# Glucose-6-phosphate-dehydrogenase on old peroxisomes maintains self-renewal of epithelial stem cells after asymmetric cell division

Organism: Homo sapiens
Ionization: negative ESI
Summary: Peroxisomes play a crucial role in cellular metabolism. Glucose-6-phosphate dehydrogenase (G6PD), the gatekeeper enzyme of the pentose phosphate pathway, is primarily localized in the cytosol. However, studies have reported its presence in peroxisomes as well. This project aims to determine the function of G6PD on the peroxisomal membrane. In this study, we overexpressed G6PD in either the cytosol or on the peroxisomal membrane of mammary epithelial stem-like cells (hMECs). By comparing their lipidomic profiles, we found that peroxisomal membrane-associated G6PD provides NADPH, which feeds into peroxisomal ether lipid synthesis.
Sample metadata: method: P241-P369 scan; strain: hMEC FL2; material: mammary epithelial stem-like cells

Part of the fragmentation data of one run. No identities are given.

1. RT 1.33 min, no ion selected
above 30% of base peak: m/z 769.5000 779.7000 789.9000 820.6000 823.1000 830.9000 842.6000 853.8000 855.1000 864.1000 874.3000 878.3000 879.0000 897.1000 914.4000 930.2000 936.5000 940.5000 943.0000 945.3000

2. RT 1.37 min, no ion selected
above 30% of base peak: m/z 763.6000 764.3000 772.3000 805.4000 807.4000 819.5000 825.8000 840.0000 846.3000 873.8000 894.3000 898.2000 902.2000 906.9000 908.5000 914.9000 918.8000 935.3000 937.8000 945.6000

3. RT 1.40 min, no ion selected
above 30% of base peak: m/z 761.2000 765.2000 788.0000 789.5000 816.3000 818.8000 826.6000 829.1000 832.9000 843.8000 849.5000 864.6000 872.2000 878.5000 887.2000 905.2000 915.5000 932.8000 934.3000 943.0000

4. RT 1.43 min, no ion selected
above 30% of base peak: m/z 753.0000 755.6000 759.4000 763.5000 765.9000 773.8000 796.6000 809.3000 813.8000 824.1000 829.7000 854.9000 865.1000 867.5000 885.5000 895.8000 898.3000 922.6000 923.3000 924.0000

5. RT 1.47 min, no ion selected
above 30% of base peak: m/z 754.3000 783.7000 801.8000 812.0000 814.5000 822.3000 824.7000 838.9000 849.1000 856.2000 866.4000 882.3000 883.0000 889.3000 892.5000 893.2000 907.4000 913.6000 921.6000 948.4000

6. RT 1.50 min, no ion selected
above 30% of base peak: m/z 755.7000 773.8000 796.7000 821.1000 824.0000 827.4000 828.1000 829.9000 834.4000 844.0000 850.3000 851.0000 864.6000 908.7000 916.7000 919.7000 927.9000 931.6000 939.5000 941.9000

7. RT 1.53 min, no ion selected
above 30% of base peak: m/z 781.4000 789.0000 812.2000 826.3000 836.6000 837.3000 842.9000 845.4000 849.2000 855.6000 869.7000 870.4000 876.7000 880.7000 896.6000 898.7000 913.1000 913.8000 942.9000 944.6000

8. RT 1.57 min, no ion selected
above 30% of base peak: m/z 759.0000 759.7000 786.6000 796.8000 807.2000 814.9000 831.5000 852.7000 855.6000 858.3000 860.8000 868.6000 885.1000 891.4000 895.4000 914.5000 929.3000 938.9000 947.5000 949.8000

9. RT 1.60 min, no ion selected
above 30% of base peak: m/z 754.1000 764.3000 768.2000 773.3000 791.1000 802.0000 812.3000 834.5000 847.7000 855.8000 866.0000 886.6000 896.8000 900.6000 906.6000 910.9000 911.6000 919.7000 921.9000 927.5000

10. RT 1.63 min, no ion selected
above 30% of base peak: m/z 768.0000 769.4000 774.0000 779.4000 783.6000 790.0000 794.6000 810.5000 858.6000 860.9000 868.8000 895.5000 899.5000 905.8000 922.4000 926.3000 933.3000 935.5000 937.3000 945.4000

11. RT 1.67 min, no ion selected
above 30% of base peak: m/z 751.6000 757.9000 762.7000 768.2000 778.4000 788.7000 789.4000 805.3000 820.2000 821.4000 849.6000 868.9000 886.6000 911.0000 925.0000 931.5000 932.4000 943.3000 944.2000 948.1000

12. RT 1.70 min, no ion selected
above 30% of base peak: m/z 751.1000 769.6000 784.2000 812.6000 825.3000 835.6000 839.4000 856.0000 860.6000 889.2000 893.1000 895.3000 900.1000 903.4000 904.1000 909.7000 920.0000 937.3000 945.3000 947.5000
